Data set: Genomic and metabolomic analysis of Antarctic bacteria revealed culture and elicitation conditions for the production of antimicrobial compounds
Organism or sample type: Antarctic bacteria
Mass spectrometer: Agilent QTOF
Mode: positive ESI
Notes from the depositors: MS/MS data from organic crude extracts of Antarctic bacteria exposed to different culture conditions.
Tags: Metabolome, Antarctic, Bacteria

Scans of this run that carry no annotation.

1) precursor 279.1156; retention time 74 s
strong (>30%): 79.053 93.065 95.066 106.009 124.063 161.083 179.031 203.075
medium (5-30%): 55.046 104.098 121.048 123.095 160.994 194.989

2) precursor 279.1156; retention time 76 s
strong (>30%): 279.117
medium (5-30%): 85.061 119.080 120.040 167.037 193.098 219.107 249.106 250.103 261.088 261.133 263.171
weak (<5%): 217.802 262.100

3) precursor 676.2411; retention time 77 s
strong (>30%): 676.248
weak (<5%): 238.995 261.126 264.023 278.178 310.006 320.103 345.110 406.862 425.051 439.926 548.133

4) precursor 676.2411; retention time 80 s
strong (>30%): 676.247
weak (<5%): 278.052 280.050 315.038 320.192 349.038 374.037 399.082 461.150 501.972 559.284 584.885

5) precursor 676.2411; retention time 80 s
strong (>30%): 676.245
medium (5-30%): 235.048 267.048 275.014 277.034 279.042 307.179 333.056 361.041 528.197
weak (<5%): 293.013 407.143 430.097 446.127

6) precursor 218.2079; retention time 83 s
strong (>30%): 57.062 70.057
medium (5-30%): 51.931 55.046 58.057 71.078 86.056 90.073 91.046 102.080 105.059 117.059 180.021
weak (<5%): 68.045

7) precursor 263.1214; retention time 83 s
strong (>30%): 113.049 219.087
medium (5-30%): 105.059 111.057 120.034 125.089 175.020 176.089 191.063 204.796 205.068 237.077 243.073 252.022

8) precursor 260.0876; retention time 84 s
strong (>30%): 219.084 224.054
medium (5-30%): 86.084 97.014 120.029 136.063 138.068 178.119 186.122 191.058 200.182 220.087 233.148 235.133

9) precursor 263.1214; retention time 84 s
strong (>30%): 60.068 187.129 191.060 219.082 245.063
medium (5-30%): 81.055 163.096 180.049 195.082 200.187 224.055 237.075 246.081 247.121

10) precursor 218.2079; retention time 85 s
strong (>30%): 69.021 70.054 71.073 135.004 137.117 148.988 155.055 159.075 165.041 172.057 192.129 201.150 203.168
medium (5-30%): 165.014

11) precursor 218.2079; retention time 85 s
strong (>30%): 57.060 71.075 88.069 95.073 105.058 111.032 117.054 120.035 147.100 156.160 159.064 160.070 193.039 201.142

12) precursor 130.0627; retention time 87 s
strong (>30%): 58.063 77.037
medium (5-30%): 51.022 52.029 59.071 61.006 62.011 64.022 65.019 65.037 73.081 89.034 91.053 104.043

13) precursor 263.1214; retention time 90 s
strong (>30%): 263.124
medium (5-30%): 136.039 164.033
weak (<5%): 55.051 79.053 110.011 161.093 175.109 193.057 219.124 221.115 223.094 237.089 246.113

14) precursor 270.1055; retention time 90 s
strong (>30%): 270.109
medium (5-30%): 153.054 159.089 254.191
weak (<5%): 96.042

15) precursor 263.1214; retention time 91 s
strong (>30%): 159.068 163.027 175.136 209.073 237.067

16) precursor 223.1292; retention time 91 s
strong (>30%): 55.043 77.025 79.042
medium (5-30%): 53.026 55.008 56.046 57.026 80.044 91.040 93.058 105.056 107.038 115.038 131.068

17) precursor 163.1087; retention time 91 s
strong (>30%): 55.007 93.057 95.074 105.057 107.074 117.056 121.052 133.086 134.971 149.044 149.083
medium (5-30%): 67.041 81.056 137.051

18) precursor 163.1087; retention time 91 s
strong (>30%): 77.027 79.043 81.056 91.042
medium (5-30%): 55.008 55.045 67.044 68.044 71.039 93.060 103.042 117.057 118.062 121.051

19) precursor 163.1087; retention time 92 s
strong (>30%): 77.027
medium (5-30%): 55.008 55.042 57.060 63.012 65.028 67.044 79.042 80.038 91.042 103.043 105.059 115.039
weak (<5%): 145.089

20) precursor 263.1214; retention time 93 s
strong (>30%): 164.019 164.046 166.032 218.098
medium (5-30%): 194.043 209.097

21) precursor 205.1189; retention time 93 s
strong (>30%): 55.045 83.035 95.043 95.072 107.034 108.037 111.070 119.070 131.067
medium (5-30%): 79.044 97.050 121.087 124.071 164.074

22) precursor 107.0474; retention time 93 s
strong (>30%): 77.028 78.028 79.041
medium (5-30%): 51.012 80.044 81.063 81.923 82.050 91.044 92.044
weak (<5%): 67.043 83.074 92.064

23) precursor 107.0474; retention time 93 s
strong (>30%): 77.027 79.043
medium (5-30%): 51.012 53.028 55.041 55.923 62.003 65.028 67.044 80.043 81.046 81.925 82.060 91.038

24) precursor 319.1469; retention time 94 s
strong (>30%): 301.129 319.145
medium (5-30%): 89.054 110.994 163.179 189.076 196.087 218.081 300.827 301.948 302.133 303.092

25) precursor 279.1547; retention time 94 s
strong (>30%): 191.098 219.125 221.106
medium (5-30%): 83.043 100.064 113.053 125.050 142.146 164.015 179.093 196.049 220.133 243.130 261.150

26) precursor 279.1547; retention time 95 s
strong (>30%): 55.047 135.071 161.085 221.106
medium (5-30%): 67.044 81.028 87.037 138.086 175.097 221.846 222.104 222.119 252.041 261.144

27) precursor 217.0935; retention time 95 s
strong (>30%): 74.050 111.042 159.071 161.079 162.091 191.018 201.113
medium (5-30%): 135.067 173.132 189.089 199.059

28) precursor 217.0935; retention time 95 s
strong (>30%): 93.050 131.082 144.073 145.087 147.085 161.083 175.099 176.058 177.059 188.056 189.069 189.088 190.129
medium (5-30%): 183.104

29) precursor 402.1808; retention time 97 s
strong (>30%): 402.186
medium (5-30%): 357.096
weak (<5%): 121.101 140.061 206.076 230.120 237.907 246.077 271.126 271.163 303.172 374.201 384.172 400.397

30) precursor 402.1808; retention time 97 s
strong (>30%): 402.186
medium (5-30%): 120.043 199.048 202.135 220.950 226.099 239.075 242.132 247.080 253.157 266.006 358.177 385.171 385.245
